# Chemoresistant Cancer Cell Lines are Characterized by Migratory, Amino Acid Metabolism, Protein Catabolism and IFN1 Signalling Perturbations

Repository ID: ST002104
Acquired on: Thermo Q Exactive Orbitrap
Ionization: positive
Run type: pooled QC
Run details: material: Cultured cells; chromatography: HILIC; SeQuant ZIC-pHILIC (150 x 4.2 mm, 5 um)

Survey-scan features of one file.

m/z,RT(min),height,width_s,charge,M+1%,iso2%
455.350,4.43,2.5e6,22,-,-,-
202.090,4.43,1.9e6,5,-,-,-
144.973,4.43,1.5e6,16,-,-,-
149.060,4.43,8.8e5,6,-,-,-
238.915,4.43,8.1e5,25,-,-,-
144.970,4.45,1.9e6,18,-,-,-
315.174,4.45,1.3e6,8,-,-,-
316.248,4.45,9.4e5,13,-,-,-
146.968,4.45,9.1e5,13,-,-,-
274.108,4.46,4.4e6,5,-,-,-
234.206,4.46,3.3e6,8,-,-,-
216.159,4.46,1.6e6,4,-,-,-
243.197,4.46,1.5e6,5,-,-,-
185.128,4.46,9.9e5,20,-,-,-
472.377,4.46,9.9e5,31,-,-,-
219.123,4.48,5.5e6,3,-,-,-
158.118,4.48,5.1e6,4,-,-,-
545.207,4.48,4.8e6,5,1,26,-
201.112,4.48,4.6e6,5,-,-,-
202.086,4.48,4.5e6,3,-,-,-
446.328,4.48,3.1e6,3,-,-,-
413.288,4.48,2.9e6,5,-,-,-
374.171,4.48,2.8e6,5,-,-,-
466.201,4.48,2.5e6,4,-,-,-
231.170,4.48,2.2e6,5,-,-,-
236.149,4.48,2.2e6,4,-,-,-
184.061,4.48,2.1e6,5,-,-,-
574.448,4.48,1.8e6,4,-,-,-
271.165,4.48,1.8e6,5,-,-,-
239.139,4.48,1.5e6,12,-,-,-
183.102,4.48,1.4e6,5,-,-,-
198.149,4.48,1.3e6,4,-,-,-
199.133,4.48,1.2e6,5,-,-,-
200.128,4.48,1.1e6,14,-,-,-
116.071,4.48,1.1e6,8,-,-,-
338.117,4.48,9.7e5,4,-,-,-
222.113,4.48,9.4e5,5,-,-,-
218.139,4.48,9.0e5,11,-,-,-
220.099,4.48,8.9e5,5,-,-,-
261.069,4.48,8.9e5,4,-,-,-
235.118,4.49,5.6e6,4,-,-,-
616.428,4.49,5.5e6,4,1,34,-
190.053,4.49,4.3e6,6,-,-,-
183.138,4.49,3.8e6,4,-,-,-
372.249,4.49,3.7e6,4,-,-,-
186.113,4.49,3.7e6,5,-,-,-
277.118,4.49,3.2e6,4,-,-,-
201.149,4.49,2.6e6,4,-,-,-
299.106,4.49,2.6e6,4,-,-,-
91.054,4.49,2.5e6,5,-,-,-
514.250,4.49,2.3e6,5,2,80,-
378.177,4.49,1.9e6,3,-,-,-
229.155,4.49,1.8e6,5,-,-,-
258.079,4.49,1.7e6,4,-,-,-
120.081,4.49,1.5e6,4,-,-,-
208.097,4.49,1.5e6,5,-,-,-
297.090,4.49,1.4e6,3,-,-,-
169.086,4.49,1.3e6,5,-,-,-
130.086,4.49,1.3e6,5,-,-,-
371.265,4.49,1.2e6,3,-,-,-
211.108,4.49,1.1e6,6,-,-,-
241.141,4.49,1.1e6,4,-,-,-
161.081,4.49,1.1e6,3,-,-,-
228.123,4.49,1.0e6,7,-,-,-
189.124,4.49,1.0e6,4,-,-,-
143.070,4.49,9.3e5,5,-,-,-
290.142,4.49,9.1e5,6,-,-,-
185.117,4.49,9.1e5,13,-,-,-
192.102,4.49,9.0e5,5,-,-,-
354.145,4.49,8.9e5,4,-,-,-
1099.002,4.49,8.4e5,8,1,84,-
517.040,4.51,2.2e6,11,-,-,-
518.044,4.51,2.0e6,10,-,-,-
519.040,4.51,1.5e6,10,-,-,-
212.149,4.51,1.5e6,7,-,-,-
276.181,4.51,1.1e6,6,-,-,-
87.400,4.52,1.7e6,11,-,-,-
188.128,4.52,1.3e6,15,-,-,-
209.165,4.52,9.9e5,10,-,-,-
162.058,4.54,3.8e6,9,-,-,-
462.349,4.54,3.3e6,11,1,24,-
267.145,4.54,3.2e6,13,-,-,-
260.185,4.54,2.4e6,11,-,-,-
160.097,4.54,2.0e6,10,-,-,-
222.079,4.54,1.5e6,9,-,-,-
520.041,4.54,1.5e6,8,-,-,-
87.511,4.54,8.5e5,9,-,-,-
621.986,4.55,1.7e6,15,1,50,-
619.987,4.55,1.7e6,14,-,-,-
581.967,4.55,1.6e6,15,-,-,-
813.683,4.55,1.4e6,38,-,-,-
380.172,4.55,9.0e5,7,-,-,-
353.266,4.57,2.3e6,32,1,23,-
478.108,4.57,2.3e6,13,1,27,-
579.969,4.58,1.7e6,14,-,-,-
178.086,4.58,1.6e6,65,-,-,-
270.155,4.60,1.1e6,13,-,-,-
481.211,4.61,5.5e6,15,-,-,-
170.118,4.63,1.6e6,7,-,-,-
462.851,4.63,1.4e6,15,-,-,-
360.319,4.63,1.2e6,15,-,-,-
190.107,4.64,3.1e6,10,-,-,-
404.337,4.64,8.9e5,28,-,-,-
147.000,4.64,8.6e5,7,-,-,-
482.215,4.66,1.8e6,13,-,-,-
355.223,4.66,1.4e6,16,-,-,-
194.066,4.66,1.1e6,10,-,-,-
752.406,4.67,2.4e6,28,-,-,-
382.301,4.67,9.0e5,44,-,-,-
144.066,4.69,2.9e6,14,-,-,-
150.058,4.69,1.3e6,14,-,-,-
206.084,4.69,1.0e6,15,-,-,-
174.058,4.70,1.4e6,12,-,-,-
395.215,4.72,2.1e6,19,-,-,-
381.297,4.73,2.7e6,42,-,-,-
144.962,4.73,1.8e6,8,-,-,-
145.005,4.73,1.4e6,8,-,-,-
753.408,4.75,9.3e5,41,-,-,-
375.239,4.77,3.4e6,26,-,-,-
418.291,4.77,1.4e6,27,-,-,-
186.124,4.77,1.1e6,36,-,-,-
290.102,4.77,1.1e6,13,-,-,-
87.400,4.78,1.1e6,5,-,-,-
295.017,4.78,1.1e6,14,-,-,-
637.386,4.78,1.0e6,11,-,-,-
354.120,4.78,9.2e5,7,-,-,-
106.086,4.78,8.5e5,32,-,-,-
91.054,4.78,8.1e5,7,-,-,-
144.966,4.80,2.0e6,14,-,-,-
253.991,4.80,1.2e6,15,-,-,-
192.138,4.80,1.1e6,17,-,-,-
194.118,4.80,9.0e5,52,-,-,-
144.959,4.83,1.4e6,7,-,-,-
775.601,4.83,8.6e5,8,-,-,-
467.196,4.83,8.1e5,18,-,-,-
145.031,4.84,1.2e6,14,-,-,-
249.185,4.84,8.1e5,15,-,-,-
128.071,4.86,5.5e6,15,-,-,-
349.264,4.86,5.4e6,31,2,59,-
132.102,4.86,1.3e6,40,-,-,-
128.107,4.86,1.1e6,49,-,-,-
410.138,4.86,8.8e5,20,-,-,-
172.116,4.86,8.3e5,69,-,-,-
697.523,4.86,8.1e5,26,-,-,-
144.959,4.87,1.7e6,4,-,-,-
114.055,4.87,1.2e6,13,-,-,-
146.964,4.87,9.5e5,17,-,-,-
147.000,4.87,9.5e5,12,-,-,-
144.966,4.89,2.4e6,15,-,-,-
145.001,4.89,2.1e6,20,-,-,-
146.971,4.90,1.4e6,10,-,-,-
337.102,4.90,8.9e5,27,-,-,-
214.091,4.92,3.8e6,80,-,-,-
380.164,4.92,1.4e6,23,-,-,-
146.958,4.92,8.4e5,15,-,-,-
144.962,4.96,4.7e6,7,-,-,-
234.077,4.96,3.7e6,61,-,-,-
144.998,4.96,3.6e6,15,-,-,-
146.960,4.96,2.0e6,7,-,-,-
146.996,4.96,1.7e6,4,-,-,-
233.875,4.96,8.3e5,5,-,-,-
141.114,4.98,2.5e6,89,-,-,-
146.993,4.98,2.1e6,108,-,-,-
91.054,4.98,1.1e6,12,-,-,-
224.128,4.98,1.0e6,22,-,-,-
145.005,4.99,2.8e6,9,-,-,-
104.071,4.99,1.5e6,76,-,-,-
112.087,5.01,2.9e6,80,-,-,-
162.984,5.01,9.5e5,57,-,-,-
123.964,5.02,2.9e6,60,-,-,-
144.992,5.04,5.1e6,38,-,-,-
146.990,5.04,2.7e6,26,-,-,-
210.899,5.05,1.4e6,36,-,-,-
212.897,5.07,1.2e6,28,-,-,-
144.938,5.08,1.7e6,29,-,-,-
424.742,5.08,8.1e5,17,-,-,-
144.994,5.10,5.1e6,94,-,-,-
215.035,5.10,1.4e6,44,-,-,-
87.400,5.10,1.0e6,9,-,-,-
357.088,5.13,1.9e6,43,-,-,-
145.031,5.13,1.6e6,15,-,-,-
132.965,5.13,1.1e6,78,-,-,-
95.060,5.13,1.0e6,81,-,-,-
147.026,5.16,8.6e5,79,-,-,-
348.773,5.17,1.2e6,17,-,-,-
91.054,5.17,9.2e5,14,-,-,-
796.619,5.17,8.6e5,37,-,-,-
735.569,5.19,8.9e5,16,-,-,-
144.103,5.19,8.1e5,17,-,-,-
144.963,5.22,2.9e6,5,-,-,-
196.884,5.22,2.1e6,103,-,-,-
238.915,5.22,1.7e6,54,-,-,-
146.961,5.22,1.4e6,5,-,-,-
643.606,5.22,8.4e5,34,-,-,-
145.004,5.23,4.4e6,5,-,-,-
147.003,5.23,1.9e6,5,-,-,-
144.957,5.23,1.5e6,6,-,-,-
136.076,5.23,1.3e6,58,-,-,-
138.066,5.23,1.1e6,34,-,-,-
192.102,5.23,9.0e5,13,-,-,-
168.123,5.23,8.5e5,46,-,-,-
91.054,5.25,1.0e6,11,-,-,-
144.960,5.29,3.4e6,5,-,-,-
161.079,5.29,1.4e6,71,-,-,-
146.957,5.29,1.3e6,9,-,-,-
145.001,5.32,2.2e6,15,-,-,-
300.290,5.32,1.8e6,62,-,-,-
104.959,5.32,9.8e5,21,-,-,-
180.066,5.34,4.2e6,24,-,-,-
244.878,5.34,2.3e6,37,-,-,-
147.977,5.34,2.3e6,100,-,-,-
242.880,5.34,2.0e6,43,-,-,-
174.022,5.34,8.1e5,18,-,-,-
131.962,5.37,8.9e5,29,-,-,-
145.979,5.40,4.6e6,102,-,-,-
680.514,5.40,1.3e6,19,-,-,-
144.973,5.43,4.3e6,27,-,-,-
145.005,5.43,3.0e6,8,-,-,-
147.003,5.43,1.3e6,5,-,-,-
642.602,5.43,1.3e6,61,-,-,-
146.968,5.45,1.8e6,88,-,-,-
145.028,5.46,1.8e6,62,-,-,-
144.936,5.48,1.8e6,25,-,-,-
146.960,5.48,1.0e6,24,-,-,-
145.025,5.49,1.2e6,22,-,-,-
144.970,5.51,4.6e6,113,-,-,-
772.627,5.51,1.5e6,14,-,-,-
772.618,5.52,1.7e6,34,-,-,-
244.154,5.52,8.7e5,18,-,-,-
735.569,5.54,1.1e6,8,-,-,-
91.053,5.54,9.1e5,11,-,-,-
146.957,5.57,1.1e6,8,-,-,-
144.960,5.58,2.3e6,5,-,-,-
144.103,5.58,1.0e6,25,-,-,-
774.636,5.58,8.4e5,27,-,-,-
705.225,5.60,9.0e5,9,-,-,-
190.053,5.61,1.1e6,9,-,-,-
184.061,5.63,9.5e5,44,-,-,-
147.004,5.63,8.3e5,13,-,-,-
310.130,5.64,1.7e6,94,-,-,-
91.054,5.64,1.2e6,12,-,-,-
146.964,5.69,1.2e6,20,-,-,-
376.101,5.70,1.2e6,35,-,-,-
211.108,5.72,2.3e6,26,-,-,-
195.085,5.72,1.5e6,15,-,-,-
176.038,5.78,1.8e6,41,-,-,-
151.097,5.78,1.7e6,22,-,-,-
206.139,5.78,1.1e6,26,-,-,-
144.939,5.78,1.0e6,9,-,-,-
144.959,5.79,4.2e6,4,-,-,-
144.967,5.79,2.9e6,21,-,-,-
146.957,5.79,1.9e6,10,-,-,-
233.953,5.79,1.0e6,15,-,-,-
136.062,5.79,8.0e5,23,-,-,-
148.043,5.81,3.5e6,67,-,-,-
246.876,5.81,9.1e5,11,-,-,-
145.001,5.85,4.9e6,5,-,-,-
144.960,5.85,3.5e6,4,-,-,-
147.000,5.85,2.3e6,13,-,-,-
235.953,5.85,9.1e5,22,-,-,-
299.100,5.88,1.7e6,25,-,-,-
146.985,5.90,3.7e6,6,-,-,-
146.996,5.90,1.2e6,17,-,-,-
144.962,5.91,3.7e6,5,-,-,-
145.025,5.91,1.2e6,7,-,-,-
146.960,5.93,1.6e6,5,-,-,-
147.004,5.93,1.1e6,5,-,-,-
283.818,5.95,5.2e6,129,-,-,-
144.939,5.95,1.5e6,9,-,-,-
281.820,5.96,4.0e6,125,-,-,-
285.816,5.96,2.9e6,122,-,-,-
422.744,5.96,1.2e6,55,-,-,-
242.792,5.96,9.9e5,18,-,-,-
145.030,5.98,1.4e6,25,-,-,-
145.003,6.02,5.2e6,10,-,-,-
144.959,6.02,4.4e6,5,-,-,-
147.000,6.02,2.3e6,5,-,-,-
146.957,6.02,2.0e6,5,-,-,-
151.862,6.02,8.8e5,35,-,-,-
233.869,6.02,8.7e5,10,-,-,-
333.811,6.05,1.3e6,28,-,-,-
513.675,6.07,9.8e5,48,-,-,-
145.027,6.08,1.6e6,22,-,-,-
374.749,6.08,1.6e6,103,-,-,-
424.742,6.08,1.0e6,20,-,-,-
144.967,6.13,2.8e6,19,-,-,-
327.847,6.13,2.7e6,125,-,-,-
370.753,6.16,1.7e6,36,-,-,-
785.586,6.16,8.4e5,24,-,-,-
145.004,6.19,2.0e6,6,-,-,-
147.003,6.19,8.0e5,8,-,-,-
204.123,6.25,1.6e6,5,-,-,-
144.937,6.25,1.2e6,10,-,-,-
146.996,6.26,8.8e5,12,-,-,-
267.145,6.28,1.4e6,14,-,-,-
228.179,6.29,2.7e6,12,-,-,-
146.961,6.29,8.0e5,17,-,-,-
186.157,6.32,8.4e5,44,-,-,-
279.159,6.32,8.3e5,42,-,-,-
145.030,6.34,1.1e6,15,-,-,-
511.677,6.34,1.0e6,53,-,-,-
144.938,6.37,9.7e5,20,-,-,-
505.712,6.38,1.5e6,69,-,-,-
168.123,6.38,8.3e5,22,-,-,-
416.779,6.41,2.2e6,82,-,-,-
372.750,6.43,2.4e6,79,-,-,-
145.003,6.43,1.8e6,11,-,-,-
168.069,6.43,8.6e5,11,-,-,-
147.001,6.43,8.5e5,11,-,-,-
144.935,6.44,9.6e5,42,-,-,-
400.244,6.47,1.8e6,67,-,-,-
587.489,6.52,8.8e5,36,-,-,-
144.959,6.54,1.3e6,26,-,-,-
144.963,6.64,1.8e6,6,-,-,-
190.090,6.64,1.7e6,31,-,-,-
145.005,6.64,1.2e6,5,-,-,-
463.682,6.66,1.1e6,22,-,-,-
276.196,6.67,2.0e6,61,-,-,-
771.505,6.67,9.5e5,27,-,-,-
259.220,6.67,9.4e5,17,-,-,-
145.002,6.70,1.9e6,4,-,-,-
144.966,6.70,1.5e6,9,-,-,-
147.000,6.70,9.1e5,7,-,-,-
257.150,6.73,2.2e6,64,-,-,-
336.181,6.73,1.0e6,54,-,-,-
232.191,6.75,9.4e5,22,-,-,-
593.642,6.82,5.4e6,60,-,-,-
383.217,6.82,2.2e6,51,-,-,-
508.706,6.82,1.4e6,64,-,-,-
412.783,6.84,2.2e6,91,-,-,-
682.573,6.84,2.1e6,49,-,-,-
419.773,6.84,1.1e6,103,-,-,-
773.505,6.88,9.7e5,20,-,-,-
595.640,6.90,3.4e6,54,-,-,-
244.191,6.90,1.3e6,24,-,-,-
503.714,6.91,1.7e6,64,-,-,-
695.128,6.91,1.2e6,19,-,-,-
591.644,6.93,4.4e6,52,-,-,-
387.249,6.94,5.3e6,21,-,-,-
288.253,6.94,2.0e6,77,-,-,-
597.638,6.94,1.2e6,64,-,-,-
144.962,6.96,1.5e6,18,-,-,-
684.572,6.97,1.6e6,41,-,-,-
589.645,6.99,2.0e6,44,-,-,-
461.684,6.99,1.1e6,35,-,-,-
235.925,6.99,9.8e5,6,-,-,-
195.123,7.00,2.1e6,12,-,-,-
351.250,7.00,2.0e6,9,-,-,-
410.326,7.00,1.5e6,12,-,-,-
145.004,7.00,1.2e6,10,-,-,-
453.461,7.00,1.0e6,5,-,-,-
475.325,7.02,5.6e6,8,1,25,-
680.569,7.02,2.3e6,18,1,23,-
276.728,7.02,2.0e6,14,-,-,-
724.569,7.02,1.9e6,11,1,37,-
388.252,7.02,1.7e6,17,-,-,-
113.335,7.02,1.3e6,12,-,-,-
507.990,7.02,1.1e6,5,-,-,-
498.401,7.03,2.5e6,9,1,30,-
461.857,7.03,2.2e6,7,2,52,-
227.139,7.03,1.4e6,6,-,-,-
421.055,7.05,9.4e5,5,-,-,-
100.112,7.06,2.0e6,10,-,-,-
456.352,7.06,1.7e6,13,-,-,-
374.170,7.06,1.3e6,5,-,-,-
905.678,7.06,1.2e6,9,-,-,-
322.828,7.06,8.8e5,4,-,-,-
218.212,7.08,5.2e6,12,-,-,-
267.145,7.08,4.5e6,6,-,-,-
240.123,7.08,4.3e6,4,-,-,-
168.123,7.08,4.0e6,4,-,-,-
272.233,7.08,3.8e6,7,-,-,-
209.165,7.08,3.1e6,8,-,-,-
325.122,7.08,2.0e6,5,-,-,-
202.087,7.08,1.8e6,5,-,-,-
326.378,7.08,1.6e6,13,-,-,-
274.108,7.08,1.4e6,4,-,-,-
419.056,7.08,1.3e6,5,-,-,-
216.159,7.08,8.6e5,8,-,-,-
155.118,7.08,8.1e5,5,-,-,-
239.139,7.09,2.4e6,5,-,-,-
510.137,7.09,2.0e6,5,-,-,-
161.071,7.09,2.0e6,7,-,-,-
332.331,7.09,1.7e6,7,-,-,-
354.144,7.09,1.5e6,5,-,-,-
377.045,7.09,1.3e6,6,-,-,-
201.112,7.09,1.2e6,6,-,-,-
226.107,7.11,5.1e6,5,-,-,-
206.139,7.11,4.8e6,5,-,-,-
528.179,7.11,3.5e6,4,-,-,-
243.134,7.11,2.8e6,4,-,-,-
360.018,7.11,2.8e6,6,-,-,-
219.159,7.11,2.2e6,4,-,-,-
222.079,7.11,1.9e6,4,-,-,-
186.113,7.11,1.8e6,5,-,-,-
130.086,7.11,1.7e6,17,-,-,-
190.108,7.13,4.9e6,5,-,-,-
211.108,7.13,4.7e6,5,-,-,-
413.289,7.13,4.3e6,5,-,-,-
277.118,7.13,4.3e6,5,-,-,-
